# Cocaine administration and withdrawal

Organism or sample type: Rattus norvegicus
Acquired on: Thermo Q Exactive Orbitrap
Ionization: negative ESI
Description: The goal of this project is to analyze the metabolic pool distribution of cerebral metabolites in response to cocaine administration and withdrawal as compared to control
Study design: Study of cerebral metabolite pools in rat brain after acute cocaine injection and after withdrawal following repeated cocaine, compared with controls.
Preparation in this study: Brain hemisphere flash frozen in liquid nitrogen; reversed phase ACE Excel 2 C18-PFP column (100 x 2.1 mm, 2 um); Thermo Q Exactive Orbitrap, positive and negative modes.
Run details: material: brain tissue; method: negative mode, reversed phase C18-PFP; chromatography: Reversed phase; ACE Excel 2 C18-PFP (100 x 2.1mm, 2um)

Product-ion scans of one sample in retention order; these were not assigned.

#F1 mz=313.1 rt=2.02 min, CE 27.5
233.1 → 100; 234.1 → 13; 268.0 → 5

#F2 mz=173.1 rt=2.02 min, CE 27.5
173.0 → 100; 145.9 → 64; 154.0 → 17; 155.0 → 9; 147.0 → 7; 130.9 → 6; 92.9 → 4

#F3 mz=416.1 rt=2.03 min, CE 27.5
292.0 → 100; 336.0 → 58; 399.2 → 46; 398.0 → 30; 372.1 → 18; 223.0 → 14; 235.0 → 14; 179.1 → 11; 381.1 → 10; 354.1 → 9; 355.0 → 5; 206.1 → 4; 343.2 → 3

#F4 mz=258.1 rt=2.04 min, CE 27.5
178.1 → 100; 179.1 → 10; 80.9 → 7

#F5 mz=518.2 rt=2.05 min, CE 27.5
194.0 → 100

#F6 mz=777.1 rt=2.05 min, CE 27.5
258.0 → 100; 518.2 → 3

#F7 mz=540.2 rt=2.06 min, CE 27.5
276.0 → 100; 288.1 → 52; 345.1 → 43; 378.1 → 42; 327.0 → 39; 522.2 → 30; 194.1 → 29; 277.1 → 25; 360.0 → 24; 523.2 → 24; 207.0 → 23; 216.1 → 19; 258.1 → 18; 345.9 → 15; 342.0 → 15; 379.1 → 15; 260.1 → 14; 348.1 → 13; 480.1 → 12; 234.1 → 11; 289.1 → 11; 361.1 → 8

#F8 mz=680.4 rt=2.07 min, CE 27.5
485.1 → 100; 407.1 → 38; 383.2 → 22; 194.1 → 16; 221.0 → 15; 486.2 → 15; 338.2 → 13; 408.2 → 6; 662.0 → 5; 323.1 → 4; 409.3 → 4; 425.2 → 3

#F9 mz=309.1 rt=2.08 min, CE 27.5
96.8 → 100; 265.1 → 77; 229.1 → 57; 291.1 → 42; 230.1 → 31; 185.2 → 12; 266.3 → 11; 292.1 → 6; 128.0 → 4; 123.0 → 3

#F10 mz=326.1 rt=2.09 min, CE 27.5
236.0 → 100; 278.0 → 50; 164.0 → 17; 266.1 → 6; 308.0 → 4

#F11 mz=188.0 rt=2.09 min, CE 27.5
143.9 → 100

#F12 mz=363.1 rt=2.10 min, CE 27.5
237.1 → 100; 283.0 → 13; 238.1 → 11; 222.1 → 9; 281.0 → 6; 268.2 → 4
